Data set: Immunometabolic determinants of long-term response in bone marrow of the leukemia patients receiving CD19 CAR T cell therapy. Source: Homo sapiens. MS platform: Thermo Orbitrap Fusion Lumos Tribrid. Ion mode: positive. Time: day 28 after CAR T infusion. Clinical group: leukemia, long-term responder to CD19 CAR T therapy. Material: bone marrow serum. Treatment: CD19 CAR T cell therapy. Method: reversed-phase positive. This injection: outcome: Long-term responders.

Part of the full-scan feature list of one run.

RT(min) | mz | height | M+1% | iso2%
10.79 | 710.4899 | 1.2e6 | - | -
10.79 | 300.2900 | 1.2e6 | - | -
10.79 | 710.6944 | 9.7e5 | - | -
10.79 | 740.5116 | 9.3e5 | - | -
10.79 | 788.5435 | 8.6e5 | - | -
10.79 | 681.2748 | 8.1e5 | - | -
10.79 | 833.3723 | 7.8e5 | - | -
10.79 | 395.2058 | 7.5e5 | - | -
10.79 | 788.6161 | 7.4e5 | - | -
10.80 | 386.1654 | 5.0e6 | - | -
10.80 | 385.1672 | 3.4e6 | - | -
10.80 | 719.4979 | 1.5e6 | - | -
10.80 | 770.5304 | 8.6e5 | - | -
10.80 | 821.5624 | 7.4e5 | - | -
10.81 | 526.4312 | 4.5e6 | 27 | -
10.81 | 748.5169 | 1.8e6 | - | -
10.81 | 777.5370 | 1.5e6 | - | -
10.81 | 763.0265 | 1.1e6 | 79 | -
10.81 | 456.4052 | 7.3e5 | - | -
10.82 | 739.9129 | 1.2e6 | - | -
10.82 | 815.5587 | 1.0e6 | - | -
10.82 | 724.1660 | 8.3e5 | - | -
10.83 | 682.3629 | 5.4e6 | 42 | -
10.83 | 654.3319 | 4.3e6 | 34 | -
10.83 | 731.5038 | 1.3e6 | - | -
10.83 | 729.5041 | 8.7e5 | - | -
10.83 | 806.9550 | 7.8e5 | - | -
10.84 | 739.7128 | 1.1e6 | - | -
10.84 | 716.4949 | 9.3e5 | - | -
10.84 | 798.3484 | 9.1e5 | - | -
10.84 | 443.3347 | 7.4e5 | - | -
10.85 | 367.1890 | 2.6e6 | - | -
10.85 | 517.1159 | 1.4e6 | - | -
10.85 | 739.5097 | 1.2e6 | - | -
10.85 | 422.3843 | 1.1e6 | - | -
10.85 | 730.9068 | 1.1e6 | - | -
10.85 | 731.1081 | 9.5e5 | - | -
10.85 | 466.4100 | 8.9e5 | - | -
10.85 | 769.1320 | 8.6e5 | - | -
10.86 | 482.4049 | 3.9e6 | 33 | -
10.86 | 112.5195 | 1.3e6 | - | -
10.86 | 721.9012 | 1.1e6 | - | -
10.86 | 789.1446 | 8.5e5 | - | -
10.86 | 739.3123 | 7.6e5 | - | -
10.87 | 377.1664 | 1.2e6 | - | -
10.87 | 722.3018 | 1.2e6 | - | -
10.87 | 730.5064 | 1.1e6 | - | -
10.87 | 701.6880 | 9.4e5 | - | -
10.87 | 379.3207 | 9.3e5 | - | -
10.87 | 724.3347 | 9.1e5 | - | -
10.87 | 473.3625 | 8.6e5 | - | -
10.87 | 748.1169 | 8.4e5 | - | -
10.87 | 818.3634 | 7.8e5 | - | -
10.87 | 827.1690 | 7.5e5 | - | -
10.88 | 438.3790 | 3.5e6 | 33 | -
10.88 | 427.3031 | 3.0e6 | - | -
10.88 | 692.4805 | 1.5e6 | - | -
10.88 | 387.3106 | 1.5e6 | - | -
10.88 | 789.5453 | 1.2e6 | - | -
10.88 | 314.1964 | 9.4e5 | - | -
10.88 | 780.2020 | 7.7e5 | - | -
10.89 | 394.3528 | 2.1e6 | - | -
10.89 | 350.3264 | 1.5e6 | - | -
10.89 | 789.3447 | 1.2e6 | - | -
10.89 | 768.9311 | 1.1e6 | - | -
10.89 | 766.5318 | 1.0e6 | - | -
10.89 | 378.3578 | 1.0e6 | - | -
10.89 | 684.0784 | 1.0e6 | - | -
10.89 | 683.8771 | 9.7e5 | - | -
10.89 | 856.5873 | 9.2e5 | - | -
10.89 | 751.3207 | 8.8e5 | - | -
10.89 | 773.0331 | 8.2e5 | - | -
10.89 | 795.0468 | 7.7e5 | - | -
10.89 | 355.2826 | 7.6e5 | - | -
10.90 | 751.1200 | 1.3e6 | - | -
10.90 | 499.3786 | 9.4e5 | - | -
10.90 | 729.7598 | 7.7e5 | - | -
10.90 | 770.5304 | 7.6e5 | - | -
10.90 | 748.3482 | 9.5e5 | - | -
10.90 | 792.5478 | 9.3e5 | - | -
10.90 | 825.5803 | 8.4e5 | - | -
10.91 | 467.3731 | 2.3e6 | - | -
10.91 | 178.2879 | 2.3e6 | - | -
10.91 | 896.4629 | 2.1e6 | - | -
10.91 | 741.0128 | 1.4e6 | - | -
10.91 | 742.7161 | 1.3e6 | - | -
10.91 | 759.9259 | 1.2e6 | - | -
10.91 | 771.9353 | 1.1e6 | - | -
10.91 | 791.5514 | 1.0e6 | - | -
10.91 | 704.2911 | 9.9e5 | - | -
10.91 | 524.2909 | 9.8e5 | - | -
10.91 | 809.5554 | 9.5e5 | - | -
10.91 | 502.2490 | 8.1e5 | - | -
10.91 | 153.0910 | 8.0e5 | - | -
10.91 | 744.5200 | 7.8e5 | - | -
10.91 | 520.4074 | 7.8e5 | - | -
10.91 | 699.9844 | 7.7e5 | - | -
10.91 | 445.3314 | 7.6e5 | - | -
10.91 | 446.3113 | 7.4e5 | - | -
10.92 | 123.0804 | 5.4e6 | - | -
10.92 | 352.1781 | 4.1e6 | - | -
10.92 | 420.2594 | 1.6e6 | - | -
10.92 | 501.1066 | 1.6e6 | - | -
10.92 | 751.0197 | 1.2e6 | 127 | -
10.92 | 668.2986 | 1.1e6 | - | -
10.92 | 504.3170 | 1.1e6 | - | -
10.92 | 669.2980 | 1.0e6 | - | -
10.92 | 478.3008 | 1.0e6 | - | -
10.92 | 756.0210 | 8.8e5 | - | -
10.92 | 114.0165 | 8.7e5 | - | -
10.92 | 295.1157 | 8.3e5 | - | -
10.92 | 283.1538 | 7.5e5 | - | -
10.92 | 1221.3453 | 7.5e5 | - | -
10.92 | 780.7403 | 7.3e5 | - | -
10.93 | 361.1673 | 2.6e6 | - | -
10.93 | 362.1655 | 2.5e6 | - | -
10.93 | 162.9674 | 1.7e6 | - | -
10.93 | 502.1051 | 1.5e6 | 44 | -
10.93 | 354.1737 | 1.5e6 | 34 | -
10.93 | 730.7069 | 1.4e6 | - | -
10.93 | 679.4481 | 1.3e6 | - | -
10.93 | 713.2976 | 1.3e6 | - | -
10.93 | 718.5023 | 1.2e6 | 84 | -
10.93 | 664.4573 | 1.2e6 | - | -
10.93 | 179.1067 | 1.1e6 | - | -
10.93 | 768.7305 | 9.6e5 | - | -
10.93 | 704.6919 | 8.4e5 | - | -
10.93 | 328.2120 | 7.4e5 | - | -
10.93 | 165.0910 | 7.2e5 | - | -
10.93 | 209.0129 | 7.2e5 | - | -
10.94 | 565.5665 | 2.3e6 | 36 | -
10.94 | 704.4905 | 1.5e6 | - | -
10.94 | 804.5513 | 1.4e6 | - | -
10.94 | 722.1021 | 1.3e6 | - | -
10.94 | 713.4970 | 1.2e6 | - | -
10.94 | 742.3151 | 1.2e6 | - | -
10.94 | 830.5703 | 1.1e6 | - | -
10.94 | 696.4765 | 1.0e6 | - | -
10.94 | 554.4409 | 9.0e5 | - | -
10.94 | 709.4886 | 8.6e5 | - | -
10.94 | 780.7938 | 7.9e5 | - | -
10.94 | 755.2781 | 7.5e5 | - | -
10.94 | 795.5453 | 7.3e5 | - | -
10.95 | 733.5099 | 1.6e6 | 81 | -
10.95 | 698.4825 | 1.4e6 | - | -
10.95 | 771.7345 | 1.3e6 | - | -
10.95 | 430.2436 | 1.0e6 | - | -
10.95 | 695.4837 | 1.0e6 | - | -
10.95 | 695.8867 | 8.9e5 | - | -
10.95 | 316.1756 | 8.4e5 | - | -
10.96 | 381.3364 | 2.5e6 | - | -
10.96 | 426.3945 | 2.3e6 | - | -
10.96 | 724.5039 | 1.9e6 | 73 | 58
10.96 | 724.9054 | 1.5e6 | - | -
10.96 | 742.5150 | 1.4e6 | - | -
10.96 | 760.5219 | 1.4e6 | - | -
10.96 | 829.9714 | 1.3e6 | - | -
10.96 | 809.7584 | 1.2e6 | - | -
10.96 | 715.8997 | 1.0e6 | - | -
10.96 | 363.3257 | 1.0e6 | - | -
10.96 | 760.1253 | 9.7e5 | - | -
10.96 | 101.0107 | 9.3e5 | - | -
10.96 | 716.4957 | 8.1e5 | - | -
10.96 | 859.3900 | 7.4e5 | - | -
10.97 | 453.3188 | 4.0e6 | 35 | -
10.97 | 360.2382 | 1.7e6 | - | -
10.97 | 413.3259 | 1.5e6 | - | -
10.97 | 726.6697 | 1.3e6 | - | -
10.97 | 733.7101 | 1.1e6 | - | -
10.97 | 758.5277 | 1.0e6 | - | -
10.97 | 768.5277 | 1.0e6 | - | -
10.97 | 791.8014 | 8.9e5 | - | -
10.97 | 733.6732 | 8.9e5 | 152 | -
10.97 | 742.1147 | 8.9e5 | - | -
10.97 | 386.2538 | 8.1e5 | - | -
10.97 | 288.1808 | 7.3e5 | - | -
10.97 | 666.2666 | 7.3e5 | - | -
10.98 | 178.2903 | 2.1e6 | - | -
10.98 | 800.9540 | 1.4e6 | - | -
10.98 | 762.9290 | 1.2e6 | - | -
10.98 | 716.3001 | 1.2e6 | - | -
10.98 | 800.7524 | 1.1e6 | - | -
10.98 | 707.4956 | 1.1e6 | - | -
10.98 | 474.2694 | 9.4e5 | - | -
10.98 | 294.1338 | 9.1e5 | - | -
10.98 | 745.3192 | 8.6e5 | - | -
10.99 | 269.2264 | 4.2e6 | - | -
10.99 | 535.3976 | 3.2e6 | - | -
10.99 | 780.5444 | 1.9e6 | - | -
10.99 | 244.1375 | 1.6e6 | - | -
10.99 | 463.3398 | 1.5e6 | - | -
10.99 | 741.5111 | 1.4e6 | - | -
10.99 | 792.1481 | 1.4e6 | - | -
10.99 | 754.1245 | 1.4e6 | - | -
10.99 | 418.2800 | 1.3e6 | - | -
10.99 | 762.7289 | 1.2e6 | - | -
10.99 | 733.9096 | 1.2e6 | - | -
10.99 | 724.7047 | 1.1e6 | - | -
10.99 | 573.3863 | 1.1e6 | - | -
10.99 | 792.5485 | 1.0e6 | - | -
10.99 | 818.5614 | 1.0e6 | - | -
10.99 | 792.3467 | 1.0e6 | - | -
10.99 | 806.7558 | 9.7e5 | - | -
10.99 | 433.2093 | 9.4e5 | - | -
10.99 | 695.6861 | 9.0e5 | - | -
10.99 | 434.2386 | 8.3e5 | - | -
10.99 | 444.2957 | 8.1e5 | - | -
11.00 | 313.2740 | 3.5e6 | - | -
11.00 | 215.1178 | 1.9e6 | - | -
11.00 | 224.1233 | 1.8e6 | - | -
11.00 | 868.5996 | 1.2e6 | - | -
11.00 | 191.9964 | 1.1e6 | - | -
11.00 | 750.8516 | 1.1e6 | - | -
11.00 | 351.1781 | 9.6e5 | - | -
11.00 | 791.9471 | 9.3e5 | - | -
11.00 | 677.4682 | 8.5e5 | - | -
11.00 | 256.1450 | 8.2e5 | - | -
11.01 | 783.5421 | 1.3e6 | - | -
11.01 | 528.1205 | 1.2e6 | - | -
11.01 | 344.2432 | 8.6e5 | - | -
11.01 | 325.2005 | 7.7e5 | - | -
11.02 | 559.3968 | 4.8e6 | 33 | -
11.02 | 318.1912 | 3.2e6 | - | -
11.02 | 397.1835 | 1.4e6 | - | -
11.02 | 536.4014 | 1.4e6 | - | -
11.02 | 781.5535 | 1.4e6 | - | -
11.02 | 395.2045 | 1.4e6 | - | -
11.02 | 388.2693 | 1.3e6 | - | -
11.02 | 513.3552 | 1.1e6 | - | -
11.02 | 838.5750 | 1.1e6 | - | -
11.02 | 430.2800 | 1.0e6 | - | -
11.02 | 453.2096 | 1.0e6 | - | -
11.02 | 817.3186 | 9.9e5 | - | -
11.02 | 355.1731 | 9.5e5 | - | -
11.02 | 350.2171 | 9.4e5 | - | -
11.02 | 474.3058 | 8.9e5 | - | -
11.02 | 423.1991 | 8.6e5 | - | -
11.02 | 812.5616 | 8.5e5 | - | -
11.02 | 320.2069 | 8.1e5 | - | -
11.02 | 763.3306 | 7.5e5 | - | -
11.03 | 770.3676 | 4.8e6 | 52 | 38
11.03 | 955.5632 | 4.7e6 | - | -
11.03 | 338.1656 | 4.3e6 | - | -
11.03 | 140.9957 | 3.8e6 | - | -
11.03 | 721.3296 | 3.7e6 | 62 | -
11.03 | 141.9936 | 3.6e6 | - | -
11.03 | 720.3310 | 3.5e6 | - | -
11.03 | 346.2224 | 3.2e6 | - | -
11.03 | 376.2330 | 3.0e6 | - | -
11.03 | 404.2644 | 2.8e6 | - | -
11.03 | 451.3033 | 2.2e6 | - | -
11.03 | 489.3554 | 2.1e6 | - | -
11.03 | 517.3872 | 2.0e6 | - | -
11.03 | 194.1176 | 1.9e6 | - | -
11.03 | 587.5486 | 1.9e6 | 45 | -
11.03 | 379.1914 | 1.8e6 | - | -
11.03 | 731.5005 | 1.8e6 | - | -
11.03 | 383.2045 | 1.5e6 | - | -
11.03 | 112.5195 | 1.5e6 | - | -
11.03 | 533.3818 | 1.4e6 | - | -
11.03 | 732.5031 | 1.3e6 | - | -
11.03 | 404.2280 | 1.2e6 | - | -
11.03 | 444.2593 | 1.1e6 | - | -
11.03 | 515.3711 | 1.1e6 | - | -
11.03 | 745.5183 | 1.1e6 | - | -
11.03 | 266.1387 | 1.1e6 | - | -
11.03 | 839.7800 | 9.8e5 | - | -
11.03 | 563.4279 | 9.7e5 | - | -
11.03 | 334.2225 | 9.1e5 | - | -
11.03 | 365.1570 | 9.1e5 | - | -
11.03 | 330.1911 | 9.1e5 | - | -
11.03 | 416.2284 | 8.8e5 | - | -
11.03 | 512.4313 | 8.3e5 | - | -
11.03 | 395.1677 | 7.9e5 | - | -
11.03 | 325.1626 | 7.8e5 | - | -
11.03 | 750.6839 | 7.6e5 | - | -
11.03 | 497.2360 | 7.5e5 | - | -
11.03 | 439.1938 | 7.3e5 | - | -
11.04 | 477.3551 | 1.5e6 | - | -
11.04 | 557.3813 | 1.1e6 | - | -
11.04 | 830.5707 | 9.5e5 | - | -
11.04 | 311.1470 | 9.2e5 | - | -
11.04 | 672.5255 | 8.8e5 | - | -
11.04 | 1221.3427 | 8.6e5 | - | -
11.04 | 838.9793 | 8.0e5 | - | -
11.04 | 383.1676 | 7.8e5 | - | -
11.04 | 492.2807 | 7.8e5 | - | -
11.05 | 353.1571 | 2.7e6 | - | -
11.05 | 771.5329 | 1.6e6 | - | -
11.05 | 411.1994 | 1.3e6 | - | -
11.05 | 753.9230 | 1.2e6 | - | -
11.05 | 339.1415 | 1.1e6 | - | -
11.05 | 487.3396 | 1.1e6 | - | -
11.05 | 432.2957 | 9.5e5 | - | -
11.05 | 890.6151 | 9.2e5 | - | -
11.05 | 483.2566 | 9.1e5 | - | -
11.05 | 325.1259 | 8.9e5 | - | -
11.05 | 183.1016 | 8.7e5 | - | -
11.05 | 409.1834 | 8.4e5 | - | -
11.05 | 784.5445 | 7.9e5 | - | -
11.05 | 477.3934 | 7.6e5 | - | -
11.05 | 467.2617 | 7.5e5 | - | -
11.06 | 431.3520 | 3.6e6 | 32 | -
11.06 | 509.3814 | 2.6e6 | - | -
11.06 | 850.5893 | 1.9e6 | - | -
11.06 | 381.1883 | 1.8e6 | - | -
11.06 | 309.1312 | 1.4e6 | - | -
11.06 | 461.3606 | 1.4e6 | - | -
11.06 | 736.5117 | 1.4e6 | - | -
11.06 | 295.1155 | 1.3e6 | - | -
11.06 | 812.7618 | 1.1e6 | - | -
11.06 | 425.2148 | 1.1e6 | - | -
11.06 | 467.2253 | 1.1e6 | - | -
11.06 | 497.2722 | 1.1e6 | - | -
11.06 | 780.1380 | 9.4e5 | - | -
11.06 | 455.3731 | 9.1e5 | - | -
11.06 | 745.1180 | 8.6e5 | - | -
11.06 | 831.5673 | 8.2e5 | - | -
11.06 | 441.2098 | 8.0e5 | - | -
11.06 | 437.2146 | 8.0e5 | - | -
11.06 | 743.5118 | 7.9e5 | - | -
11.06 | 821.1641 | 7.7e5 | - | -
11.06 | 369.1889 | 7.4e5 | - | -
11.07 | 826.5947 | 2.4e6 | - | -
11.07 | 584.4732 | 2.1e6 | - | -
11.07 | 628.4996 | 1.5e6 | - | -
11.07 | 577.1593 | 1.3e6 | - | -
11.07 | 754.3245 | 9.7e5 | - | -
11.07 | 803.5568 | 8.8e5 | - | -
11.07 | 685.4353 | 8.6e5 | - | -
11.07 | 511.2509 | 7.9e5 | - | -
11.08 | 536.1327 | 1.3e6 | - | -
11.08 | 475.3776 | 1.1e6 | - | -
11.08 | 537.8900 | 1.9e6 | - | -
11.08 | 453.3342 | 1.1e6 | - | -
11.08 | 256.6432 | 8.0e5 | - | -
11.08 | 808.5848 | 7.4e5 | - | -
11.09 | 190.0009 | 5.9e6 | - | -
11.09 | 239.2370 | 5.7e6 | 15 | -
11.09 | 522.5972 | 5.6e6 | 47 | -
11.09 | 595.3503 | 4.4e6 | - | -
11.09 | 174.9568 | 4.0e6 | - | -
11.09 | 380.2568 | 3.9e6 | 56 | -
11.09 | 178.2886 | 3.6e6 | - | -
11.09 | 683.5431 | 3.1e6 | 38 | -
11.09 | 255.6454 | 2.9e6 | - | -
11.09 | 785.5880 | 2.7e6 | 32 | -
11.09 | 285.9088 | 2.5e6 | - | -
11.09 | 456.2874 | 2.5e6 | 49 | -
11.09 | 191.9963 | 2.3e6 | - | -
11.09 | 379.7574 | 2.2e6 | - | -
11.09 | 358.2443 | 1.9e6 | - | -
11.09 | 573.3861 | 1.9e6 | 102 | -
11.09 | 216.9812 | 1.9e6 | - | -
11.09 | 224.1233 | 1.9e6 | - | -
11.09 | 237.1287 | 1.8e6 | - | -
11.09 | 442.2715 | 1.7e6 | 86 | -
11.09 | 176.9529 | 1.7e6 | - | -
11.09 | 576.3224 | 1.7e6 | - | -
11.09 | 214.6187 | 1.6e6 | - | -
11.09 | 256.1450 | 1.6e6 | - | -
11.09 | 552.8418 | 1.5e6 | 100 | -
11.09 | 257.2475 | 1.4e6 | - | -
11.09 | 523.2916 | 1.3e6 | - | -
11.09 | 408.7160 | 1.3e6 | - | -
11.09 | 493.3887 | 1.3e6 | - | -
11.09 | 403.3572 | 1.2e6 | - | -
11.09 | 215.1177 | 1.2e6 | - | -
11.09 | 550.3065 | 1.1e6 | - | -
11.09 | 811.6038 | 1.1e6 | - | -
11.09 | 455.7876 | 1.1e6 | - | -
11.09 | 533.1346 | 1.1e6 | - | -
11.09 | 506.2801 | 1.1e6 | - | -
11.09 | 591.4615 | 9.8e5 | - | -
11.09 | 529.1541 | 9.6e5 | - | -
11.09 | 520.4072 | 9.6e5 | - | -
11.09 | 425.1780 | 9.5e5 | - | -
11.09 | 158.9725 | 9.5e5 | - | -
11.09 | 195.9776 | 8.9e5 | - | -
11.09 | 495.4040 | 8.7e5 | - | -
11.09 | 464.2073 | 8.6e5 | - | -
11.09 | 423.1812 | 8.2e5 | - | -
11.09 | 522.2744 | 8.1e5 | - | -
11.09 | 504.4128 | 8.0e5 | - | -
11.10 | 718.4795 | 5.8e6 | 52 | -
11.10 | 429.2287 | 5.0e6 | 19 | -
11.10 | 503.2667 | 4.1e6 | - | -
11.10 | 177.9517 | 3.5e6 | - | -
11.10 | 479.2511 | 3.4e6 | - | -
11.10 | 545.2914 | 2.7e6 | 41 | -
11.10 | 689.5213 | 2.6e6 | - | -
11.10 | 833.5421 | 2.3e6 | - | -
11.10 | 717.4808 | 2.1e6 | - | -
11.10 | 834.5440 | 2.1e6 | 85 | 41
11.10 | 570.3328 | 1.7e6 | - | -
11.10 | 827.5987 | 1.6e6 | - | -
11.10 | 738.5250 | 1.6e6 | - | -
11.10 | 428.2304 | 1.4e6 | - | -
11.10 | 406.2123 | 1.4e6 | - | -
11.10 | 396.2184 | 1.3e6 | - | -
